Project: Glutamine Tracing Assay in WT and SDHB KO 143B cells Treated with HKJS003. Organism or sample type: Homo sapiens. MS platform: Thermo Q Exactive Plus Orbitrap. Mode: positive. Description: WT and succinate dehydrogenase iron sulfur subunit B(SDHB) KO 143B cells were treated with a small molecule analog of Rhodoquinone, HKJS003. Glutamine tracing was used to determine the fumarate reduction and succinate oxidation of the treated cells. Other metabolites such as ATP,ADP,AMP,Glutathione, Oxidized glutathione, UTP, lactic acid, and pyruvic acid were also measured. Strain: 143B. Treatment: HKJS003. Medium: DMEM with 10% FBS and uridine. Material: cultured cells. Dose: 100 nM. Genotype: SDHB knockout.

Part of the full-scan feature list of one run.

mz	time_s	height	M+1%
239.201	871	2.7e4	-
142.098	871	2.6e4	-
212.165	871	2.3e4	-
138.103	874	3.2e4	-
185.184	874	2.6e4	-
126.078	876	5.5e4	-
193.123	876	3.1e4	-
116.962	876	2.9e4	-
182.154	876	2.6e4	-
383.218	877	2.5e4	-
108.058	877	2.4e4	-
210.113	879	4.0e4	-
133.080	879	3.6e4	-
138.055	879	3.4e4	-
214.180	879	2.4e4	-
123.092	880	3.2e4	-
172.112	880	3.2e4	-
399.014	880	2.2e4	-
201.160	880	2.1e4	-
169.097	881	2.7e4	-
420.332	881	2.6e4	-
686.202	883	3.3e4	-
240.143	883	3.0e4	-
136.064	884	2.9e5	-
223.118	884	2.8e4	-
224.882	884	2.6e4	-
111.021	886	4.1e4	-
154.913	886	2.8e4	-
192.102	887	3.5e4	-
454.870	889	3.7e4	-
225.185	889	3.1e4	-
255.232	889	2.8e4	-
198.113	890	3.4e4	-
186.124	890	3.3e4	-
127.076	890	3.0e4	-
222.149	890	2.8e4	-
400.244	890	2.7e4	-
103.006	890	2.6e4	-
373.322	890	2.4e4	-
141.066	890	2.3e4	-
169.170	890	2.2e4	-
118.082	892	6.3e4	-
91.055	892	6.1e4	-
130.154	892	5.0e4	-
526.432	892	3.5e4	-
429.279	892	3.4e4	-
150.027	892	3.1e4	-
163.123	892	2.9e4	-
257.153	892	2.9e4	-
220.206	892	2.8e4	-
237.164	892	2.4e4	-
198.149	892	2.2e4	-
206.154	893	3.2e4	-
203.934	893	2.9e4	-
84.064	893	2.6e4	-
131.156	893	2.5e4	-
170.154	894	3.6e4	-
124.004	894	2.9e4	-
213.112	894	2.3e4	-
75.103	896	5.1e4	-
227.201	896	3.5e4	-
158.081	896	3.1e4	-
240.143	896	3.1e4	-
214.099	896	2.9e4	-
201.160	896	2.7e4	-
133.101	896	2.2e4	-
105.070	897	3.2e4	-
132.166	897	2.9e4	-
166.098	897	2.8e4	-
398.265	897	2.8e4	-
272.222	897	2.6e4	-
122.082	899	3.1e4	-
238.228	899	3.0e4	-
149.082	899	2.6e4	-
83.050	900	2.7e4	-
123.092	900	2.3e4	-
136.064	902	1.6e5	-
482.406	902	2.7e4	-
91.055	903	7.7e4	-
138.103	903	2.9e4	-
117.067	903	2.0e4	-
114.105	905	2.7e4	-
160.153	905	2.2e4	-
216.123	906	3.6e4	-
179.991	906	3.1e4	-
134.072	906	2.1e4	-
394.353	908	3.5e4	-
230.139	908	3.0e4	-
313.176	908	2.8e4	-
130.164	909	4.6e4	-
88.079	909	3.5e4	-
178.086	909	3.4e4	-
170.154	909	3.0e4	-
145.142	909	2.6e4	-
200.201	909	2.6e4	-
100.040	909	2.5e4	-
154.913	909	2.4e4	-
137.082	909	2.2e4	-
128.082	910	3.9e4	-
140.972	910	3.5e4	-
183.138	910	2.6e4	-
141.066	910	2.5e4	-
169.086	910	2.4e4	-
222.962	912	3.0e4	-
179.092	912	2.3e4	-
167.013	912	2.1e4	-
74.095	913	1.8e5	-
172.146	913	3.1e4	-
172.112	913	3.0e4	-
311.295	913	2.8e4	-
159.100	913	2.7e4	-
289.274	913	2.7e4	-
227.128	913	2.6e4	-
255.232	915	3.1e4	-
124.004	915	2.3e4	-
160.902	915	2.2e4	-
398.265	916	2.8e4	-
138.055	916	2.8e4	-
185.184	918	3.4e4	-
111.044	918	2.5e4	-
218.949	919	2.4e4	-
213.112	919	2.3e4	-
225.149	922	3.0e4	-
165.128	922	2.6e4	-
214.099	922	2.5e4	-
100.040	922	2.5e4	-
760.221	923	3.2e4	-
239.201	923	3.1e4	-
268.104	923	3.1e4	-
237.164	923	2.8e4	-
383.218	923	2.7e4	-
103.006	925	3.1e4	-
399.013	925	3.0e4	-
197.117	925	2.9e4	-
140.972	925	2.8e4	-
126.055	926	3.4e4	-
399.250	926	3.2e4	-
400.244	928	2.9e4	-
222.149	928	2.8e4	-
389.346	928	2.7e4	-
132.166	928	2.6e4	-
220.170	929	4.0e4	-
127.123	929	3.6e4	-
192.102	929	3.2e4	-
137.096	929	2.8e4	-
96.056	929	2.4e4	-
122.060	931	2.9e4	-
173.129	931	2.6e4	-
117.066	931	2.1e4	-
76.104	932	3.2e4	-
144.158	932	2.9e4	-
482.406	932	2.7e4	-
206.118	932	2.5e4	-
220.206	932	2.5e4	-
179.107	932	2.3e4	-
154.087	934	3.1e5	-
289.274	934	2.5e4	-
166.098	935	3.0e4	-
130.164	937	4.3e4	-
109.065	937	3.3e4	-
169.097	937	2.9e4	-
87.094	937	2.2e4	-
141.066	938	3.3e4	-
222.149	939	3.0e4	-
285.200	939	2.5e4	-
140.071	939	2.1e4	-
75.103	941	5.2e4	-
171.157	941	3.2e4	-
142.098	941	2.2e4	-
158.992	942	3.4e4	-
193.123	942	3.0e4	-
83.050	944	2.8e4	-
126.055	944	2.4e4	-
198.113	945	3.7e4	-
198.149	945	2.9e4	-
130.155	945	2.8e4	-
610.185	945	2.7e4	-
253.216	945	2.6e4	-
213.112	945	2.6e4	-
239.164	945	2.4e4	-
169.123	947	3.0e4	-
373.322	947	2.9e4	-
218.949	947	2.3e4	-
118.082	948	5.4e4	-
112.051	948	4.4e4	-
122.060	948	2.8e4	-
760.222	950	2.8e4	-
116.053	950	2.7e4	-
220.895	950	2.7e4	-
103.051	951	2.7e4	-
102.067	951	2.7e4	-
179.107	953	3.1e4	-
187.181	954	4.1e4	-
181.031	954	3.4e4	-
88.079	954	3.3e4	-
137.096	955	2.9e4	-
172.146	957	3.2e4	-
160.097	957	3.1e4	-
239.201	957	2.9e4	-
103.006	958	3.2e4	-
